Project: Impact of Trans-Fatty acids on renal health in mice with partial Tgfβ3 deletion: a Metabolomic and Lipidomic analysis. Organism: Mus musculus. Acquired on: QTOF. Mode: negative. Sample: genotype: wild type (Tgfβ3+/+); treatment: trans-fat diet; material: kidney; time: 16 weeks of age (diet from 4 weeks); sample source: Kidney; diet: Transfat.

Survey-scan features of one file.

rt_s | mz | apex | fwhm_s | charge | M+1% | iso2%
568 | 531.239 | 9.5e2 | 13 | - | - | -
568 | 562.297 | 9.4e2 | 17 | - | - | -
569 | 560.215 | 2.3e3 | 19 | 1 | 28 | -
569 | 552.267 | 1.9e3 | 14 | 1 | 34 | 44
569 | 548.187 | 1.7e3 | 15 | - | - | -
569 | 546.189 | 1.5e3 | 17 | - | - | -
569 | 61.989 | 1.0e3 | 44 | - | - | -
569 | 485.275 | 1.0e3 | 10 | - | - | -
570 | 534.347 | 1.5e3 | 16 | - | - | -
570 | 137.899 | 1.0e3 | 102 | - | - | -
570 | 241.057 | 9.5e2 | 21 | - | - | -
572 | 930.940 | 3.1e3 | 175 | 1 | 25 | -
572 | 554.223 | 1.1e3 | 19 | - | - | -
573 | 152.897 | 1.0e3 | 9 | - | - | -
576 | 174.878 | 1.5e3 | 533 | - | - | -
576 | 221.975 | 1.0e3 | 11 | - | - | -
580 | 131.951 | 9.9e2 | 117 | - | - | -
581 | 146.921 | 9.5e2 | 10 | - | - | -
582 | 920.595 | 1.9e3 | 15 | 1 | 63 | 27
586 | 236.950 | 1.2e3 | 214 | - | - | -
586 | 158.939 | 1.0e3 | 199 | - | - | -
586 | 518.038 | 9.8e2 | 125 | - | - | -
587 | 726.117 | 1.2e3 | 141 | - | - | -
588 | 744.048 | 1.8e3 | 255 | - | - | -
589 | 375.844 | 1.0e3 | 165 | - | - | -
591 | 289.909 | 1.0e3 | 22 | - | - | -
592 | 577.086 | 1.5e3 | 196 | - | - | -
592 | 284.987 | 9.4e2 | 226 | - | - | -
593 | 221.971 | 1.3e3 | 9 | - | - | -
594 | 311.039 | 1.0e3 | 29 | - | - | -
595 | 283.008 | 1.0e3 | 231 | - | - | -
595 | 477.067 | 9.7e2 | 159 | - | - | -
600 | 451.969 | 1.3e3 | 169 | - | - | -
601 | 202.929 | 1.1e3 | 86 | - | - | -
601 | 844.485 | 1.0e3 | 14 | - | - | -
602 | 226.998 | 2.2e3 | 221 | - | - | -
602 | 430.007 | 1.9e3 | 251 | - | - | -
602 | 377.949 | 1.2e3 | 165 | - | - | -
603 | 237.020 | 1.3e3 | 206 | - | - | -
605 | 725.122 | 1.5e3 | 110 | - | - | -
605 | 746.046 | 1.4e3 | 259 | - | - | -
605 | 403.048 | 1.3e3 | 169 | - | - | -
605 | 281.967 | 1.1e3 | 13 | - | - | -
605 | 123.005 | 1.0e3 | 80 | - | - | -
610 | 568.262 | 1.5e3 | 11 | - | - | -
610 | 549.338 | 1.3e3 | 14 | - | - | -
610 | 858.595 | 1.1e3 | 16 | - | - | -
611 | 558.232 | 1.3e3 | 16 | - | - | -
611 | 560.231 | 1.2e3 | 8 | - | - | -
611 | 183.923 | 9.3e2 | 69 | - | - | -
612 | 207.975 | 9.6e2 | 61 | - | - | -
613 | 972.587 | 1.1e3 | 15 | 1 | 62 | -
613 | 671.030 | 1.0e3 | 257 | - | - | -
616 | 433.968 | 1.2e3 | 52 | - | - | -
616 | 114.949 | 1.1e3 | 43 | - | - | -
618 | 745.048 | 1.3e3 | 256 | - | - | -
620 | 296.992 | 1.2e3 | 499 | - | - | -
625 | 503.067 | 1.9e3 | 183 | - | - | -
626 | 258.916 | 1.1e3 | 240 | - | - | -
628 | 211.021 | 1.1e3 | 115 | - | - | -
631 | 800.136 | 1.5e3 | 197 | - | - | -
633 | 429.048 | 3.1e3 | 172 | - | - | -
633 | 402.976 | 1.2e3 | 250 | - | - | -
633 | 281.966 | 1.1e3 | 18 | - | - | -
634 | 330.953 | 2.2e3 | 228 | - | - | -
634 | 801.135 | 1.3e3 | 256 | - | - | -
634 | 368.006 | 1.2e3 | 253 | - | - | -
634 | 150.009 | 1.0e3 | 92 | - | - | -
634 | 236.951 | 9.9e2 | 8 | - | - | -
635 | 292.981 | 9.7e2 | 33 | - | - | -
638 | 1038.657 | 1.4e3 | 13 | 1 | 65 | -
638 | 1084.662 | 1.4e3 | 14 | 1 | 74 | -
639 | 161.894 | 1.0e3 | 21 | - | - | -
639 | 129.936 | 1.0e3 | 274 | - | - | -
640 | 1225.742 | 1.4e3 | 13 | - | - | -
641 | 1271.748 | 1.1e3 | 12 | 1 | 62 | -
641 | 494.878 | 1.1e3 | 103 | - | - | -
643 | 794.508 | 1.6e3 | 14 | 1 | 57 | -
643 | 1226.745 | 9.5e2 | 13 | - | - | -
649 | 316.947 | 1.0e3 | 28 | - | - | -
651 | 221.975 | 1.1e3 | 6 | - | - | -
652 | 719.534 | 2.0e3 | 23 | - | - | -
654 | 876.606 | 1.6e3 | 16 | 1 | 59 | -
655 | 818.066 | 2.4e3 | 245 | - | - | -
655 | 129.976 | 1.8e3 | 229 | - | - | -
655 | 799.140 | 1.8e3 | 178 | - | - | -
655 | 742.547 | 1.6e3 | 17 | 1 | 57 | -
655 | 720.538 | 9.8e2 | 25 | - | - | -
657 | 357.027 | 2.1e3 | 225 | - | - | -
657 | 598.008 | 1.5e3 | 251 | - | - | -
657 | 255.943 | 1.4e3 | 106 | - | - | -
658 | 282.011 | 1.9e3 | 175 | - | - | -
658 | 376.951 | 1.7e3 | 244 | - | - | -
658 | 365.922 | 1.1e3 | 80 | - | - | -
659 | 773.141 | 9.3e2 | 177 | - | - | -
660 | 523.989 | 1.7e3 | 245 | - | - | -
660 | 327.959 | 1.1e3 | 101 | - | - | -
662 | 820.064 | 2.0e3 | 239 | - | - | -
662 | 597.011 | 1.2e3 | 251 | - | - | -
663 | 430.047 | 1.2e3 | 239 | - | - | -
665 | 98.939 | 9.5e2 | 140 | - | - | -
666 | 522.993 | 1.4e3 | 240 | - | - | -
666 | 651.104 | 1.3e3 | 247 | - | - | -
666 | 281.966 | 1.1e3 | 38 | - | - | -
666 | 263.866 | 1.0e3 | 17 | - | - | -
668 | 181.926 | 2.3e3 | 266 | - | - | -
668 | 1136.656 | 1.0e3 | 14 | 1 | 59 | -
669 | 194.923 | 1.2e3 | 342 | - | - | -
670 | 1022.662 | 2.1e3 | 13 | 1 | 60 | 32
672 | 221.975 | 1.0e3 | 10 | - | - | -
672 | 184.877 | 9.4e2 | 66 | - | - | -
675 | 865.502 | 1.8e3 | 18 | 1 | 63 | -
675 | 846.502 | 1.4e3 | 17 | 1 | 60 | -
676 | 242.944 | 2.2e3 | 304 | - | - | -
678 | 819.067 | 1.9e3 | 220 | - | - | -
679 | 804.071 | 1.1e3 | 254 | - | - | -
680 | 239.908 | 1.1e3 | 7 | - | - | -
680 | 300.937 | 9.8e2 | 161 | - | - | -
680 | 183.923 | 9.4e2 | 67 | - | - | -
681 | 890.473 | 1.3e3 | 36 | - | - | -
681 | 821.064 | 1.2e3 | 219 | - | - | -
681 | 221.969 | 1.2e3 | 12 | - | - | -
681 | 187.941 | 9.8e2 | 169 | - | - | -
681 | 842.507 | 9.7e2 | 29 | - | - | -
684 | 974.603 | 1.7e3 | 11 | 1 | 54 | -
684 | 841.502 | 1.6e3 | 21 | - | - | -
684 | 256.953 | 1.2e3 | 28 | - | - | -
684 | 959.526 | 1.2e3 | 15 | 1 | 73 | -
684 | 686.533 | 1.1e3 | 22 | - | - | -
685 | 860.610 | 1.4e3 | 15 | 1 | 54 | -
685 | 207.975 | 9.8e2 | 77 | - | - | -
686 | 817.502 | 3.1e3 | 32 | 1 | 55 | -
686 | 295.993 | 2.1e3 | 262 | - | - | -
687 | 685.529 | 2.1e3 | 32 | - | - | -
687 | 770.505 | 1.8e3 | 43 | - | - | -
687 | 444.021 | 1.3e3 | 290 | - | - | -
687 | 371.005 | 1.1e3 | 266 | - | - | -
689 | 793.502 | 2.7e3 | 30 | 1 | 59 | -
689 | 880.085 | 1.1e3 | 211 | - | - | -
690 | 310.931 | 1.4e3 | 196 | - | - | -
690 | 881.524 | 1.1e3 | 32 | 1 | 52 | -
690 | 292.986 | 1.0e3 | 12 | - | - | -
690 | 437.950 | 9.5e2 | 85 | - | - | -
691 | 891.478 | 1.3e3 | 36 | - | - | -
691 | 760.558 | 1.2e3 | 12 | - | - | -
691 | 184.951 | 1.0e3 | 22 | - | - | -
692 | 293.987 | 2.8e3 | 290 | - | - | -
696 | 341.109 | 1.1e3 | 205 | - | - | -
697 | 248.962 | 2.0e3 | 215 | - | - | -
697 | 443.830 | 1.2e3 | 224 | - | - | -
699 | 193.030 | 1.4e3 | 155 | - | - | -
700 | 226.967 | 1.5e3 | 215 | - | - | -
702 | 340.985 | 1.5e3 | 257 | - | - | -
703 | 734.553 | 1.5e3 | 24 | - | - | -
703 | 765.575 | 1.2e3 | 30 | - | - | -
704 | 239.905 | 1.4e3 | 93 | - | - | -
705 | 878.088 | 1.3e3 | 217 | - | - | -
706 | 262.859 | 1.6e3 | 557 | - | - | -
706 | 467.917 | 1.0e3 | 215 | - | - | -
706 | 98.939 | 1.0e3 | 35 | - | - | -
707 | 301.932 | 1.9e3 | 248 | - | - | -
708 | 733.550 | 3.3e3 | 24 | - | - | -
708 | 256.953 | 1.1e3 | 8 | - | - | -
709 | 763.560 | 1.4e3 | 21 | - | - | -
709 | 881.083 | 9.6e2 | 116 | - | - | -
710 | 182.897 | 1.0e3 | 84 | - | - | -
711 | 374.955 | 3.2e3 | 242 | - | - | -
711 | 378.919 | 1.1e3 | 289 | - | - | -
712 | 596.011 | 2.2e3 | 255 | - | - | -
712 | 221.975 | 1.1e3 | 22 | - | - | -
713 | 449.971 | 2.2e3 | 232 | - | - | -
713 | 161.894 | 9.9e2 | 42 | - | - | -
714 | 129.867 | 1.1e3 | 61 | - | - | -
714 | 406.861 | 1.0e3 | 222 | - | - | -
715 | 521.992 | 3.0e3 | 240 | - | - | -
715 | 363.928 | 1.5e3 | 160 | - | - | -
716 | 162.839 | 1.2e3 | 150 | - | - | -
716 | 292.987 | 1.2e3 | 28 | - | - | -
718 | 365.922 | 1.2e3 | 87 | - | - | -
718 | 504.066 | 1.0e3 | 55 | - | - | -
719 | 329.958 | 1.5e3 | 175 | - | - | -
720 | 263.867 | 1.0e3 | 135 | - | - | -
720 | 144.943 | 1.0e3 | 102 | - | - | -
720 | 128.932 | 9.9e2 | 22 | - | - | -
723 | 879.088 | 1.1e3 | 190 | - | - | -
723 | 294.955 | 9.6e2 | 197 | - | - | -
724 | 292.982 | 1.3e3 | 16 | - | - | -
724 | 426.891 | 9.9e2 | 375 | - | - | -
725 | 256.935 | 1.9e3 | 246 | - | - | -
725 | 184.878 | 1.0e3 | 52 | - | - | -
727 | 465.920 | 1.3e3 | 253 | - | - | -
730 | 258.915 | 1.0e3 | 16 | - | - | -
731 | 456.008 | 1.0e3 | 161 | - | - | -
732 | 256.934 | 1.6e3 | 13 | - | - | -
733 | 679.411 | 3.1e3 | 20 | 1 | 45 | -
733 | 235.926 | 3.1e3 | 246 | - | - | -
733 | 534.490 | 1.1e3 | 21 | - | - | -
733 | 256.952 | 1.0e3 | 8 | - | - | -
734 | 225.005 | 9.5e2 | 25 | - | - | -
735 | 670.029 | 1.9e3 | 257 | - | - | -
735 | 672.027 | 1.2e3 | 252 | - | - | -
735 | 281.967 | 1.1e3 | 65 | - | - | -
735 | 258.917 | 1.1e3 | 83 | - | - | -
736 | 669.382 | 1.5e3 | 15 | - | - | -
736 | 326.903 | 1.3e3 | 376 | - | - | -
737 | 448.976 | 1.7e3 | 237 | - | - | -
738 | 420.845 | 1.8e3 | 343 | - | - | -
738 | 137.900 | 1.1e3 | 81 | - | - | -
738 | 289.907 | 9.8e2 | 205 | - | - | -
738 | 257.938 | 9.5e2 | 35 | - | - | -
739 | 375.844 | 1.0e3 | 114 | - | - | -
739 | 398.034 | 9.7e2 | 186 | - | - | -
740 | 771.563 | 1.3e3 | 19 | - | - | -
740 | 221.975 | 1.2e3 | 13 | - | - | -
741 | 867.518 | 2.0e3 | 29 | 1 | 53 | -
741 | 394.891 | 1.5e3 | 194 | - | - | -
741 | 371.958 | 1.0e3 | 235 | - | - | -
742 | 433.969 | 9.6e2 | 98 | - | - | -
744 | 807.505 | 2.3e3 | 29 | 1 | 56 | -
745 | 150.009 | 9.3e2 | 29 | - | - | -
746 | 843.514 | 1.9e3 | 26 | 1 | 56 | -
746 | 296.992 | 1.1e3 | 36 | - | - | -
747 | 256.952 | 1.1e3 | 34 | - | - | -
748 | 743.487 | 1.1e3 | 41 | - | - | -
748 | 861.545 | 1.0e3 | 24 | - | - | -
749 | 952.529 | 1.3e3 | 19 | - | - | -
749 | 814.105 | 1.2e3 | 361 | 1 | 74 | -
749 | 897.494 | 9.7e2 | 25 | - | - | -
750 | 799.532 | 2.6e3 | 25 | - | - | -
750 | 847.490 | 1.6e3 | 26 | - | - | -
750 | 874.147 | 1.5e3 | 144 | - | - | -
750 | 914.470 | 1.4e3 | 23 | - | - | -
750 | 221.971 | 1.2e3 | 8 | - | - | -
750 | 123.005 | 1.1e3 | 86 | - | - | -
750 | 666.068 | 1.1e3 | 153 | - | - | -
751 | 877.522 | 2.8e3 | 26 | - | - | -
751 | 413.003 | 1.7e3 | 260 | - | - | -
751 | 945.510 | 1.5e3 | 27 | 1 | 92 | 47
751 | 983.462 | 1.4e3 | 26 | 1 | 61 | -
751 | 963.484 | 1.1e3 | 26 | - | - | -
751 | 281.967 | 1.0e3 | 12 | - | - | -
751 | 821.522 | 1.0e3 | 49 | - | - | -
752 | 533.023 | 3.0e3 | 262 | - | - | -
752 | 915.476 | 2.7e3 | 20 | - | - | -
752 | 265.972 | 2.6e3 | 307 | - | - | -
752 | 960.475 | 2.3e3 | 26 | 1 | 73 | 34
752 | 764.554 | 1.7e3 | 17 | 1 | 48 | -
752 | 1029.467 | 1.2e3 | 21 | - | - | -
753 | 951.526 | 1.9e3 | 33 | - | - | -
753 | 1028.460 | 1.0e3 | 26 | - | - | -
754 | 737.534 | 3.2e3 | 26 | 1 | 52 | 49
754 | 982.457 | 1.2e3 | 27 | - | - | -
754 | 225.004 | 1.1e3 | 14 | - | - | -
754 | 842.496 | 1.1e3 | 23 | - | - | -
756 | 751.576 | 1.2e3 | 28 | - | - | -
757 | 916.480 | 1.1e3 | 29 | - | - | -
757 | 906.538 | 1.0e3 | 22 | - | - | -
758 | 456.008 | 1.0e3 | 90 | - | - | -
759 | 117.931 | 1.2e3 | 281 | - | - | -
760 | 207.976 | 1.0e3 | 22 | - | - | -
761 | 795.517 | 3.2e3 | 31 | 1 | 44 | -
761 | 822.537 | 1.3e3 | 21 | - | - | -
761 | 176.979 | 9.6e2 | 34 | - | - | -
762 | 1047.937 | 1.3e3 | 415 | - | - | -
762 | 369.012 | 1.1e3 | 252 | - | - | -
763 | 241.058 | 9.9e2 | 137 | - | - | -
763 | 518.039 | 9.5e2 | 137 | - | - | -
764 | 255.943 | 1.4e3 | 157 | - | - | -
765 | 221.975 | 1.2e3 | 7 | - | - | -
765 | 126.936 | 9.5e2 | 75 | - | - | -
766 | 775.532 | 2.1e3 | 49 | - | - | -
766 | 198.892 | 9.8e2 | 360 | - | - | -
770 | 712.492 | 2.9e3 | 31 | 1 | 41 | -
770 | 61.989 | 1.0e3 | 10 | - | - | -
771 | 769.502 | 3.2e3 | 64 | - | - | -
771 | 401.975 | 1.1e3 | 252 | - | - | -
775 | 770.505 | 1.6e3 | 33 | - | - | -
775 | 926.508 | 1.0e3 | 21 | - | - | -
775 | 804.480 | 9.8e2 | 30 | - | - | -
779 | 841.523 | 2.5e3 | 18 | 1 | 56 | -
779 | 751.533 | 2.0e3 | 38 | - | - | -
779 | 925.504 | 1.7e3 | 19 | - | - | -
781 | 221.975 | 1.2e3 | 8 | - | - | -
782 | 258.916 | 1.2e3 | 49 | - | - | -
783 | 170.871 | 1.0e3 | 47 | - | - | -
784 | 370.003 | 3.0e3 | 262 | - | - | -
784 | 218.885 | 1.0e3 | 88 | - | - | -
784 | 138.907 | 9.9e2 | 51 | - | - | -
785 | 129.976 | 1.2e3 | 69 | - | - | -
785 | 296.991 | 1.1e3 | 28 | - | - | -
786 | 534.021 | 2.0e3 | 259 | - | - | -
787 | 281.967 | 1.0e3 | 33 | - | - | -
788 | 460.002 | 2.6e3 | 255 | - | - | -
789 | 473.400 | 1.2e3 | 64 | - | - | -
790 | 810.517 | 1.1e3 | 9 | - | - | -
791 | 161.894 | 9.6e2 | 55 | - | - | -
792 | 494.878 | 1.2e3 | 154 | - | - | -
793 | 832.545 | 1.6e3 | 43 | - | - | -
793 | 654.299 | 1.2e3 | 47 | - | - | -
793 | 916.529 | 9.9e2 | 39 | - | - | -
794 | 876.140 | 9.7e2 | 95 | - | - | -
795 | 854.495 | 1.4e3 | 23 | 1 | 55 | -
795 | 61.989 | 1.1e3 | 31 | - | - | -
797 | 221.974 | 1.3e3 | 14 | - | - | -
797 | 300.936 | 9.4e2 | 48 | - | - | -
798 | 898.560 | 2.0e3 | 26 | 1 | 62 | -
799 | 311.962 | 1.3e3 | 302 | - | - | -
799 | 281.965 | 9.8e2 | 15 | - | - | -
800 | 751.583 | 1.2e3 | 22 | - | - | -
800 | 875.148 | 1.2e3 | 144 | - | - | -
800 | 650.348 | 1.1e3 | 40 | - | - | -
800 | 327.960 | 9.5e2 | 54 | - | - | -
801 | 102.934 | 2.4e3 | 348 | - | - | -
801 | 868.538 | 1.7e3 | 67 | - | - | -
802 | 398.034 | 9.7e2 | 38 | - | - | -
803 | 339.988 | 3.1e3 | 287 | - | - | -
804 | 688.492 | 2.6e3 | 28 | 1 | 52 | -
804 | 607.041 | 2.4e3 | 296 | - | - | -
804 | 68.996 | 1.1e3 | 17 | - | - | -
805 | 797.533 | 1.1e3 | 37 | 1 | 65 | -
806 | 608.039 | 1.7e3 | 292 | - | - | -
806 | 869.535 | 1.6e3 | 26 | 1 | 42 | -
806 | 873.158 | 1.4e3 | 105 | - | - | -
806 | 248.961 | 1.4e3 | 9 | - | - | -
807 | 599.501 | 3.1e3 | 13 | 1 | 46 | -
807 | 572.482 | 2.6e3 | 13 | 1 | 50 | 52
807 | 661.370 | 1.4e3 | 9 | - | - | -
807 | 663.367 | 9.5e2 | 9 | - | - | -
807 | 666.067 | 9.4e2 | 63 | - | - | -
808 | 650.497 | 1.5e3 | 15 | - | - | -
808 | 664.447 | 1.5e3 | 13 | - | - | -
808 | 793.508 | 1.2e3 | 31 | - | - | -
808 | 679.431 | 1.0e3 | 8 | - | - | -
808 | 182.897 | 9.7e2 | 21 | - | - | -
810 | 225.916 | 1.6e3 | 259 | - | - | -
810 | 652.475 | 1.4e3 | 15 | - | - | -
810 | 674.399 | 9.9e2 | 8 | - | - | -
811 | 164.895 | 1.1e3 | 189 | - | - | -
812 | 158.892 | 1.1e3 | 172 | - | - | -
814 | 225.005 | 1.1e3 | 57 | - | - | -
814 | 381.232 | 1.1e3 | 25 | - | - | -
815 | 954.102 | 1.2e3 | 101 | - | - | -
815 | 942.546 | 1.1e3 | 28 | - | - | -
816 | 761.573 | 1.8e3 | 22 | - | - | -
817 | 908.536 | 2.2e3 | 17 | - | - | -
817 | 822.538 | 1.1e3 | 23 | - | - | -
817 | 307.969 | 9.9e2 | 25 | - | - | -
818 | 310.965 | 2.5e3 | 364 | - | - | -
818 | 221.975 | 1.2e3 | 6 | - | - | -
818 | 813.491 | 9.4e2 | 22 | - | - | -
819 | 845.534 | 2.9e3 | 22 | 1 | 31 | -
819 | 893.086 | 1.9e3 | 128 | - | - | -
819 | 1013.032 | 1.1e3 | 14 | - | - | -
820 | 990.029 | 2.3e3 | 15 | 2 | 106 | -
820 | 821.534 | 2.2e3 | 23 | - | - | -
820 | 982.451 | 1.1e3 | 15 | - | - | -
821 | 896.080 | 1.1e3 | 104 | - | - | -
822 | 953.502 | 1.3e3 | 28 | - | - | -
822 | 983.457 | 1.1e3 | 23 | - | - | -
822 | 300.936 | 9.9e2 | 17 | - | - | -
823 | 908.435 | 2.6e3 | 14 | 1 | 51 | 39
823 | 892.086 | 2.5e3 | 132 | - | - | -
823 | 952.522 | 1.9e3 | 22 | - | - | -
823 | 952.106 | 1.3e3 | 92 | - | - | -
824 | 898.483 | 2.0e3 | 21 | 1 | 62 | -
824 | 1013.526 | 1.2e3 | 18 | - | - | -
824 | 976.425 | 1.2e3 | 15 | 1 | 56 | -
824 | 86.954 | 9.5e2 | 14 | - | - | -
825 | 894.083 | 2.3e3 | 121 | 1 | 61 | -
826 | 951.519 | 3.2e3 | 18 | - | - | -
826 | 717.523 | 1.2e3 | 30 | - | - | -
826 | 225.006 | 1.0e3 | 19 | - | - | -
827 | 199.900 | 2.8e3 | 201 | - | - | -
827 | 907.430 | 2.3e3 | 13 | - | - | -
828 | 740.086 | 1.0e3 | 260 | - | - | -
829 | 760.548 | 2.3e3 | 29 | - | - | -
829 | 922.481 | 1.5e3 | 34 | 1 | 62 | -
829 | 889.123 | 1.4e3 | 215 | - | - | -
829 | 201.897 | 1.1e3 | 100 | - | - | -
830 | 1027.508 | 2.6e3 | 25 | 1 | 65 | 30
831 | 1064.477 | 1.3e3 | 33 | 1 | 72 | 59
831 | 1054.520 | 1.1e3 | 33 | 1 | 106 | -
832 | 905.111 | 2.5e3 | 126 | - | - | -
832 | 292.984 | 2.0e3 | 93 | - | - | -
832 | 840.529 | 1.7e3 | 32 | 1 | 59 | 68
832 | 1109.471 | 9.9e2 | 31 | - | - | -
833 | 720.496 | 3.2e3 | 24 | - | - | -
833 | 996.489 | 2.3e3 | 30 | 1 | 63 | -
833 | 875.485 | 2.2e3 | 20 | 1 | 40 | -
833 | 869.459 | 1.7e3 | 17 | 1 | 50 | -
833 | 832.546 | 1.2e3 | 13 | - | - | -
833 | 131.897 | 1.0e3 | 14 | - | - | -
833 | 915.454 | 9.6e2 | 5 | - | - | -
833 | 98.938 | 9.6e2 | 81 | - | - | -
834 | 773.532 | 3.2e3 | 46 | - | - | -
834 | 758.498 | 1.8e3 | 43 | 1 | 59 | -
834 | 951.419 | 1.6e3 | 17 | - | - | -
834 | 942.469 | 1.4e3 | 18 | 1 | 60 | -
834 | 854.572 | 1.3e3 | 22 | - | - | -
834 | 838.433 | 9.7e2 | 14 | - | - | -
